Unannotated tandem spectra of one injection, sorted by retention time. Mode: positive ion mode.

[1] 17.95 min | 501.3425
strong (>30%): 501.3404
medium (5-30%): 119.0305 146.9746 158.9645 165.0963 226.9509 308.8910 320.8560 363.9353 369.3164 395.7283 411.2839 415.8983 427.2876 427.3904 441.3024 457.3166 498.3607

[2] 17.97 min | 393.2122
strong (>30%): 393.2094
medium (5-30%): 111.1125 112.1492 221.8021 237.1280 349.1728 359.1735 361.9740 374.3007 376.3018 391.1399 391.2846
weak (<5%): 92.9770 182.8900 251.2403 269.1817 337.1902 349.2658

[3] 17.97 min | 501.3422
strong (>30%): 501.3397
medium (5-30%): 98.9859 143.0532 149.0956 164.1459 191.1723 226.9466 252.8867 277.1587 303.6966 362.9417 417.1361 435.1747 456.8412 459.3479 486.4701 498.4971 499.3649

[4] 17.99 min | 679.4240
strong (>30%): 679.4140
medium (5-30%): 677.4111
weak (<5%): 142.1692 146.1187 219.1664 228.1941 298.2518 322.8516 323.1735 336.9348 377.2333 548.1349 559.0883 611.0103 629.3391 676.4651 676.6669 677.6429

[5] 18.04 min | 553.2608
strong (>30%): 553.2552
medium (5-30%): 119.0869 135.1135 172.1686 257.2004 281.9402 299.1958 300.1965 414.0168 419.3349 425.6678 445.3125 456.3166 484.2742 493.4778 517.8348 550.4271 551.4069

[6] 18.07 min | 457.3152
strong (>30%): 455.3143 457.3120
medium (5-30%): 144.0744 173.0764 265.1745 393.2103 411.3084 436.4244
weak (<5%): 121.1024 189.1584 199.1132 199.1863 316.2288 319.8089 333.2328 371.1970 391.2199 423.2654

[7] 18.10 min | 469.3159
strong (>30%): 469.3158
medium (5-30%): 105.0872 165.0883 172.1148 181.1394 183.0274 184.8847 193.9371 213.8711 236.2585 247.0810 374.8326 415.2930 429.3010 466.5340 467.2920 467.3297 467.7910

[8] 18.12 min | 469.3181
strong (>30%): 469.3117
medium (5-30%): 49.0642 115.0298 155.0944 177.1700 197.9965 203.1888 228.1518 231.1710 316.8960 334.1055 362.1521 378.6956 410.2383 427.3607 466.5295 467.2865 467.7907

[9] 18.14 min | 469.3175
strong (>30%): 467.7926 469.3121
medium (5-30%): 141.1061 185.1154 185.1940 209.1134 242.8795 265.9696 304.2657 333.2597 339.1755 345.1581 371.3279 375.3234 438.2938 449.4307 459.3883 467.3382

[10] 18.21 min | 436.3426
strong (>30%): 436.3413
medium (5-30%): 339.3474 357.3547
weak (<5%): 141.0454 149.0217 177.1557 227.8895 252.8765 263.2836 273.2784 311.7472 331.9076 347.2264 353.0586 358.3527 370.7220 371.1657 398.4082

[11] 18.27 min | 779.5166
strong (>30%): 779.5109
medium (5-30%): 137.0569 158.9666 226.9422 236.9874 307.9819 351.1810 402.8669 430.9071 465.6966 601.4304 616.5482 643.6400 657.1824 665.5100 727.6680 776.5001 777.5466

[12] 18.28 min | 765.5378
strong (>30%): 765.5303
medium (5-30%): 158.9634 226.9512 242.1100 258.1939 265.9621 278.9445 320.8698 369.9204 376.7928 398.2737 420.8889 455.3186 498.9079 534.9764 634.8735 730.4939 746.6467

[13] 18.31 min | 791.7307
strong (>30%): 791.7234
medium (5-30%): 158.9617 226.9478 294.9412 594.1115
weak (<5%): 293.2000 294.9817 315.2015 324.3124 327.1826 359.1929 475.1329 493.3785 515.4685 574.1636 633.7659 723.0217 789.6088

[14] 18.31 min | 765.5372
strong (>30%): 765.5326
medium (5-30%): 49.0253 162.1125 182.9952 226.9531 256.9641 302.2248 302.9830 355.1794 358.9365 362.9260 455.3039 628.1486 688.6537 725.9682 763.4310 763.5228 763.5655

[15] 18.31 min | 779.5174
strong (>30%): 779.5134
medium (5-30%): 158.9570 184.0778 316.2023 317.3004 336.9057 363.2746 392.9967 430.9359 455.4453 478.4184 498.9023 515.8798 578.8384 612.0470 681.3297 693.5931 720.5513

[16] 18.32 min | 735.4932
strong (>30%): 735.4886
medium (5-30%): 185.8902 226.9522 287.1853 301.1358 309.1461 342.0765 430.9170 537.3177 672.4492 686.0134 698.2766 713.6758 731.7233 733.5353 733.6463 733.7007 733.8432

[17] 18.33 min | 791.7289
strong (>30%): 791.7193
medium (5-30%): 336.0331 350.7222 423.0313 721.5438 723.5034 789.7203
weak (<5%): 147.1096 173.0772 213.0396 307.1719 353.0743 377.3318 481.3045 533.3940 700.8348 722.4794 733.6516

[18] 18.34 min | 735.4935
strong (>30%): 735.4835
medium (5-30%): 158.9678 265.1286 270.9778 279.1108 321.2372 326.9594 359.3324 397.0949 427.2788 455.3064 471.1541 527.8969 640.5280 671.3449 703.5563 732.7134 733.5478

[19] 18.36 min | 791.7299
strong (>30%): 791.7222
medium (5-30%): 380.2780 456.3067 721.5042
weak (<5%): 158.9628 226.9535 254.2372 267.2654 377.3340 447.2759 477.2480 515.8934 542.4047 709.5558 742.0858 775.7161 777.6630 788.5181

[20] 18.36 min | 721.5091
strong (>30%): 721.5085
medium (5-30%): 226.9511 268.9536 362.9295
weak (<5%): 112.1472 149.0035 158.9653 251.1461 371.1696 446.8635 531.3965 534.1759 546.4682 553.3853 664.6219 686.9521 701.9472 719.4865

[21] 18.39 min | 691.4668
strong (>30%): 173.0775 175.1338 211.1444 382.0506 437.1440 476.1408 503.4333 533.7399 645.4550 645.5258 646.4313 652.6248 654.6500 671.6155 673.0079 689.3969 689.6313 689.6717

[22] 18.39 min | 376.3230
strong (>30%): 125.1326 139.9334 158.9587 184.8851 195.1174 208.0698 226.9500 272.9411 305.1457 314.6935 352.9330 358.0704 358.2775 369.3281 374.2385

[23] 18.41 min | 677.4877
strong (>30%): 677.4801
medium (5-30%): 675.6514
weak (<5%): 78.9387 132.9932 327.1894 338.3412 339.3431 351.3258 421.3354 432.0930 484.2734 507.1554 518.5135 628.2804 639.6007 643.9167 661.5203 673.4240

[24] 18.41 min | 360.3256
strong (>30%): 121.0867 158.9622 184.8900 302.2347 344.3104 358.2123 358.2915 358.3202 358.3639 358.8078
medium (5-30%): 211.0859 226.9510 232.1737 289.2326 337.8668

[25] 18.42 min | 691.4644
strong (>30%): 691.4559
medium (5-30%): 85.0986 265.9586 324.9324 329.2989 337.1584 357.1970 376.3250 404.9062 436.3233 523.4926 645.4362 646.6469 648.9923 672.6599 687.4484 688.6042 689.6308

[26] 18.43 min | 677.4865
strong (>30%): 338.3398 339.3428
medium (5-30%): 114.0925 139.1477 207.2146 265.9626 294.9337 313.2784 324.1581 337.8487 393.3240 452.3622 634.2115 636.9913 659.6638 673.6193 674.6336 675.6358

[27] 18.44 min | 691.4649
strong (>30%): 691.4567
medium (5-30%): 100.0881 159.1133 246.1371 249.2695 301.2530 309.1948 338.1927 354.3371 391.9633 515.5495 533.4721 645.4685 669.6542 671.6149 673.6402 687.9280 688.4286

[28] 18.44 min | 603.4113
strong (>30%): 603.4062
medium (5-30%): 173.0771 181.0146 211.8211 214.1565 226.9507 250.9819 332.2674 430.9134 465.2281 501.3991 523.8254 560.8684 562.9774 563.9695 566.8754 601.3956 601.5053

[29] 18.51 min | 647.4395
strong (>30%): 647.4352
medium (5-30%): 243.9395 294.1892 294.9339 306.1891 308.2683 309.2012 313.2032 322.1297 339.0206 360.3280 361.3314 376.3152 482.2221 629.5746 645.4763 645.5467 645.5854

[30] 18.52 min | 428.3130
strong (>30%): 226.9497 360.3226
medium (5-30%): 158.9640 163.1456 170.0506 173.0825 195.0892 220.0541 303.3088 312.2404 320.3176 330.2680 360.1026 361.3272 365.9349 383.8299 413.8385 425.3228

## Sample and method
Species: Peltigera hymenina (lichen)
Mass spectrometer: maXis
Material: lichen surface scrape
Method: UHPLC C18, Maxis Q-TOF, positive ESI
Extract: 50:50 acetonitrile/water
Title: Peltigera sp Lichen Average Surface Scrape
